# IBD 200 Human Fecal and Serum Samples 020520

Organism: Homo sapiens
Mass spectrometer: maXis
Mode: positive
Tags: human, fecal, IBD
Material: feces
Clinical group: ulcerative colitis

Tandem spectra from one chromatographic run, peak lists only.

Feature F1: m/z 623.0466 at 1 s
s over 30%:
477.9890, 540.0057, 558.0176
m 10 to 30%:
331.9536, 393.9712, 413.9782, 415.9721, 455.9859, 475.9936, 541.0099
w up to 10%:
291.9390, 351.9612, 457.9861

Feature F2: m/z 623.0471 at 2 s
s over 30%:
477.9900, 540.0061
m 10 to 30%:
393.9715, 413.9781, 415.9742, 455.9872, 475.9940, 541.0081, 558.0162
w up to 10%:
289.9424, 331.9544, 351.9593, 457.9823

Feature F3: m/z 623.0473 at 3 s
s over 30%:
477.9904, 540.0063, 558.0175
m 10 to 30%:
393.9712, 413.9772, 415.9725, 455.9866, 475.9932
w up to 10%:
331.9532, 351.9613, 353.9553, 457.9827, 541.0076, 559.0164

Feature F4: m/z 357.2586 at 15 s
s over 30%:
70.0660, 84.0810, 124.0754, 142.0861, 229.1537
m 10 to 30%:
72.0816, 96.0810, 113.0708, 129.1028, 152.0721, 168.0889, 170.0795, 173.1292, 179.1184, 207.1124, 242.1496, 270.1816
w up to 10%:
85.0812, 97.0772, 101.1085, 112.1129, 125.0777, 130.0870, 156.1018, 169.0972, 224.1384, 230.1567, 298.1761

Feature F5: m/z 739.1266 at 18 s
s over 30%:
118.0863
m 10 to 30%:
100.0758, 101.0599, 622.0299
w up to 10%:
119.0905, 623.0314

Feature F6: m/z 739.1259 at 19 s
s over 30%:
118.0865, 622.0268
m 10 to 30%:
101.0596
w up to 10%:
100.0761, 623.0322

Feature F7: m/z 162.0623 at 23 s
s over 30%:
74.0065
m 10 to 30%:
116.0529, 120.0116
w up to 10%:
70.0653, 73.0122, 73.0304, 76.0028, 92.0165, 99.0275

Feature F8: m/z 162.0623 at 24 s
s over 30%:
74.0063
m 10 to 30%:
70.0649, 116.0529, 120.0119
w up to 10%:
58.9949, 70.0294, 73.0104, 73.0276, 76.0025, 99.0262

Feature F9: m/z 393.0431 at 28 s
s over 30%:
156.9808, 174.9912
m 10 to 30%:
138.9703, 193.0019, 275.0074
w up to 10%:
110.9758, 157.9837, 175.9952, 256.9955

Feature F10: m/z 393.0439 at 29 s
s over 30%:
156.9809, 174.9915
m 10 to 30%:
138.9708, 193.0028, 275.0081
w up to 10%:
110.9753, 128.9850, 157.9839, 175.9950, 256.9971, 293.0179

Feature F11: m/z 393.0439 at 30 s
s over 30%:
156.9810, 174.9913
m 10 to 30%:
138.9699, 193.0017, 275.0090
w up to 10%:
110.9758, 157.9855, 175.9929, 256.9958

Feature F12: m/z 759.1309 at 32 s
s over 30%:
121.0650, 622.0287
m 10 to 30%:
138.0917, 623.0320
w up to 10%:
122.0677, 139.0947

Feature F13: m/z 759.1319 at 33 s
s over 30%:
121.0647, 622.0290
m 10 to 30%:
138.0912, 623.0325
w up to 10%:
122.0685, 139.0942, 624.0356

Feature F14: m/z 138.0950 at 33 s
s over 30%:
77.0386, 91.0547, 105.0448
m 10 to 30%:
95.0499, 103.0542
w up to 10%:
78.0453, 93.0712, 94.0418, 102.0468

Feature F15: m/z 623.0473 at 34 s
s over 30%:
477.9886, 540.0059, 558.0162
m 10 to 30%:
393.9732, 415.9718, 455.9879, 475.9933
w up to 10%:
331.9525, 413.9771, 457.9824, 541.0078

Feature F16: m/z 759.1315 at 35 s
s over 30%:
121.0649, 622.0289
m 10 to 30%:
138.0914, 623.0305
w up to 10%:
122.0687, 624.0348

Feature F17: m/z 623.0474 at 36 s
s over 30%:
477.9892, 540.0067, 558.0175
m 10 to 30%:
393.9706, 413.9778, 415.9707, 455.9869, 475.9951, 541.0112
w up to 10%:
289.9439, 331.9542, 351.9620, 353.9539, 457.9848, 478.9928

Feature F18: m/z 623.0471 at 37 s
s over 30%:
477.9904, 540.0060
m 10 to 30%:
331.9531, 393.9696, 413.9756, 415.9717, 455.9884, 475.9925, 541.0088, 558.0179
w up to 10%:
351.9597, 457.9839

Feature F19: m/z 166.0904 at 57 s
s over 30%:
77.0387, 103.0544, 120.0814
m 10 to 30%:
91.0543, 105.0444
w up to 10%:
78.0422, 79.0547, 92.0565, 93.0696, 95.0492, 102.0460, 104.0575, 118.0648, 121.0828

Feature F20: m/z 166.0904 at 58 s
s over 30%:
77.0389, 103.0544, 120.0807
m 10 to 30%:
91.0544, 105.0449
w up to 10%:
78.0433, 79.0548, 93.0697, 95.0492, 102.0474, 104.0571, 118.0650, 119.0712, 121.0835

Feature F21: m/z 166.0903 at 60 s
s over 30%:
77.0388, 103.0544, 120.0810
m 10 to 30%:
91.0545, 105.0448
w up to 10%:
78.0435, 79.0545, 93.0705, 95.0494, 102.0461, 104.0573, 118.0656, 119.0724, 121.0832

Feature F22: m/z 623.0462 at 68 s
s over 30%:
477.9889, 540.0061
m 10 to 30%:
393.9710, 413.9782, 455.9873, 475.9952, 541.0081, 558.0161
w up to 10%:
269.9378, 289.9434, 331.9541, 351.9581, 353.9566, 415.9736, 457.9831, 478.9896

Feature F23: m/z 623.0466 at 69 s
s over 30%:
477.9887, 540.0070, 558.0180
m 10 to 30%:
393.9718, 413.9785, 415.9724, 455.9871, 475.9947, 541.0055
w up to 10%:
289.9416, 331.9539, 351.9605, 478.9907

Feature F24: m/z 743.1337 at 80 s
s over 30%:
622.0305
m 10 to 30%:
105.0693, 122.0965, 623.0343
w up to 10%:
644.0118

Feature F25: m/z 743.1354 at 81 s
s over 30%:
622.0261
m 10 to 30%:
105.0697, 122.0955, 623.0308
w up to 10%:
106.0736, 123.1004, 624.0320, 705.9822

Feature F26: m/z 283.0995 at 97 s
s over 30%:
84.0449, 136.0402
m 10 to 30%:
108.0449, 130.0504, 154.0511, 248.0560
w up to 10%:
85.0477, 105.0696, 107.0155, 120.0427, 134.0238, 137.0420, 148.0390, 192.0660, 201.0678, 202.0491, 266.0651

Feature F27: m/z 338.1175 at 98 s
s over 30%:
119.0165
m 10 to 30%:
84.0450, 121.0105
w up to 10%:
91.0202, 191.0379, 277.1441

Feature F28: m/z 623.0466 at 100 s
s over 30%:
477.9907, 540.0062, 558.0181
m 10 to 30%:
393.9715, 413.9779, 415.9741, 455.9888, 475.9958
w up to 10%:
269.9384, 289.9440, 331.9533, 351.9606, 353.9569, 373.9656, 395.9659, 457.9840, 478.9894, 541.0092

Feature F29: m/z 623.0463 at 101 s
s over 30%:
477.9902, 540.0057, 558.0179
m 10 to 30%:
393.9717, 413.9776, 415.9727, 455.9887, 475.9939, 541.0090
w up to 10%:
269.9377, 331.9537, 351.9601, 395.9669, 457.9843, 478.9907, 559.0176

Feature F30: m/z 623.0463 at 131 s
s over 30%:
477.9887, 540.0075, 558.0170
m 10 to 30%:
393.9709, 413.9767, 415.9712, 455.9877, 475.9945, 541.0125
w up to 10%:
331.9549, 351.9607, 395.9694, 457.9826, 559.0182

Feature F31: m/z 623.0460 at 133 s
s over 30%:
477.9905, 540.0070, 558.0156
m 10 to 30%:
393.9702, 415.9728, 455.9879, 475.9954
w up to 10%:
331.9521, 351.9600, 413.9754, 457.9875, 478.9896, 541.0095

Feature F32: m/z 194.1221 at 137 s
s over 30%:
107.0490
m 10 to 30%:
77.0395, 135.0447
w up to 10%:
108.9496

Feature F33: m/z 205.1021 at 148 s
s over 30%:
91.0545, 115.0543, 117.0583, 118.0652, 142.0648, 143.0732
m 10 to 30%:
130.0652, 132.0807, 144.0789, 146.0587
w up to 10%:
77.0369, 89.0383, 90.0471, 92.0570, 95.0507, 103.0539, 105.0439, 116.0550, 119.0671, 127.0560, 128.0486, 131.0685, 133.0827, 147.0598, 155.0638, 158.0841, 159.0912, 170.0602

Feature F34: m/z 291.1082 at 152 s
s over 30%:
84.0446, 145.0317
m 10 to 30%:
73.0108, 99.0259
w up to 10%:
75.0083, 86.9890, 96.0808, 105.0015, 116.0524, 127.0215, 130.0486, 146.0349, 147.0283, 153.0651, 154.0487, 162.0595

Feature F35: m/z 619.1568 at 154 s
s over 30%:
540.0065, 558.0157
m 10 to 30%:
393.9718, 413.9763, 415.9731, 455.9885, 475.9922, 477.9895
w up to 10%:
125.9923, 248.9781, 289.9426, 290.9250, 291.9375, 309.9483, 311.9465, 329.0479, 331.9539, 347.0572, 349.9691, 351.9602, 353.9572, 354.9430, 373.9684, 395.9666, 457.9854, 494.0039, 541.0097, 559.0247

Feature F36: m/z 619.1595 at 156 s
s over 30%:
477.9909, 540.0059, 558.0173
m 10 to 30%:
331.9539, 393.9715, 413.9772, 415.9722, 455.9919, 475.9953
w up to 10%:
125.9921, 248.9793, 269.9407, 289.9466, 290.9308, 291.9378, 329.9571, 333.9498, 349.9623, 351.9612, 353.9552, 373.9699, 391.9759, 395.9669, 416.9571, 457.9836, 478.9965, 541.0095, 559.0161

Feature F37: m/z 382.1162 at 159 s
s over 30%:
92.0493, 108.0445, 156.0113, 224.0927
m 10 to 30%:
93.0548, 121.0527, 122.0593, 134.0595, 146.0593, 183.0800, 240.0857, 288.0534, 316.1283
w up to 10%:
70.0643, 95.0602, 109.0472, 115.0384, 127.0484, 136.0726, 157.0106, 158.0096, 182.0770, 206.0827, 225.0944, 226.1010, 238.1000, 250.0733, 311.9545

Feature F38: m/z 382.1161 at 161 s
s over 30%:
92.0496, 108.0445, 156.0114, 224.0914
m 10 to 30%:
95.0612, 121.0522, 122.0609, 133.0526, 134.0607, 225.0980, 288.0534
w up to 10%:
73.0289, 80.0507, 93.0589, 115.0398, 135.0687, 157.0044, 158.0031, 182.0762, 184.0845, 185.0909, 198.1056, 206.0821, 208.0880, 220.0874, 226.0953, 240.0873, 298.1170

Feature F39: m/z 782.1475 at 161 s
s over 30%:
144.0808
m 10 to 30%:
145.0840, 161.1067, 622.0308
w up to 10%:
146.0879, 162.1126, 185.0802, 383.1287, 695.9340

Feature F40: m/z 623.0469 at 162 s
s over 30%:
477.9893, 540.0066, 558.0170
m 10 to 30%:
393.9702, 413.9778, 415.9729, 455.9880, 475.9933, 541.0080
w up to 10%:
289.9438, 290.9268, 331.9533, 351.9585, 457.9812, 478.9881, 559.0217

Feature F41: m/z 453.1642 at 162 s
s over 30%:
130.0486, 145.0321, 208.0601
m 10 to 30%:
84.0444, 97.0277, 162.0555, 164.0698, 176.0678, 192.0663, 226.0679, 238.0699, 250.0649, 256.0819, 369.1125, 417.1324
w up to 10%:
73.0094, 116.0519, 126.0558, 134.0582, 144.0635, 146.0387, 147.0273, 180.0676, 194.0817, 195.0745, 210.0752, 223.0783, 228.0714

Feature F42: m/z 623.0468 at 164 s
s over 30%:
477.9894, 540.0057, 558.0172
m 10 to 30%:
393.9692, 413.9761, 415.9714, 455.9870, 475.9955, 541.0073
w up to 10%:
289.9431, 331.9530, 351.9604, 353.9557, 457.9870

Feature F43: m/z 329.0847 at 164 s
s over 30%:
265.0608, 293.0558
m 10 to 30%:
249.0658, 294.0612, 311.0717
w up to 10%:
70.0665, 169.1010, 209.0689, 266.0648

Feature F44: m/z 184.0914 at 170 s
s over 30%:
140.0483, 167.0600, 168.0675
m 10 to 30%:
157.0738, 166.0534, 182.0696
w up to 10%:
72.9380, 92.0515, 96.0444, 97.9695, 108.0669, 130.0634, 141.0552, 155.0615, 156.0688, 169.0668

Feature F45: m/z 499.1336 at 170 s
s over 30%:
156.0117, 250.0647
m 10 to 30%:
184.0869, 251.0674
w up to 10%:
92.0494, 95.0604, 108.0448, 157.0101, 185.0893, 252.0605

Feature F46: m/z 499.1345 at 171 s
s over 30%:
250.0654
m 10 to 30%:
156.0123, 184.0867, 251.0668
w up to 10%:
92.0503, 95.0596, 108.0455, 157.0138, 252.0639

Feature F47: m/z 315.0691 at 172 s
s over 30%:
235.0504, 251.0467, 279.0395
m 10 to 30%:
195.0569, 207.0546, 223.0503, 236.0547, 280.0426, 297.0493
w up to 10%:
72.0795, 86.0998, 152.0491, 167.0593, 179.0596, 180.0439, 191.0581, 196.0402, 241.0594, 252.0238, 252.0473, 253.0588, 254.0691, 298.0603

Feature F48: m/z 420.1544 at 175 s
s over 30%:
84.0448, 145.0319
m 10 to 30%:
130.0507, 162.0590
w up to 10%:
73.0120, 84.0804, 85.0487, 99.0280, 102.0547, 116.0523, 120.0039, 122.0608, 146.0352, 147.0278, 148.0578, 163.0626, 168.0650, 170.0823, 182.0642, 195.0735, 196.0602, 200.0732, 214.0719, 228.0714, 241.0813, 242.0646, 274.0704, 291.1054

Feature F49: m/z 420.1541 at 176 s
s over 30%:
145.0317
m 10 to 30%:
73.0111, 84.0446, 130.0505, 146.0344, 162.0582
w up to 10%:
74.0603, 85.0494, 102.0548, 116.0550, 122.0583, 142.0856, 150.0523, 151.0609, 168.0713, 169.0724, 171.0858, 195.0775, 196.0599, 228.0698, 241.0842, 259.0896, 289.9359

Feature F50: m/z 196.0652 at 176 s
s over 30%:
80.0498, 108.0440, 136.0389
m 10 to 30%:
107.0485
w up to 10%:
109.0504, 110.0595, 137.0431, 156.9684, 178.0467

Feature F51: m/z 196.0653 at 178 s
s over 30%:
80.0497, 108.0444, 136.0394
w up to 10%:
65.0384, 81.0541, 92.0497, 107.0505, 109.0286, 109.0476, 110.0595, 178.0500
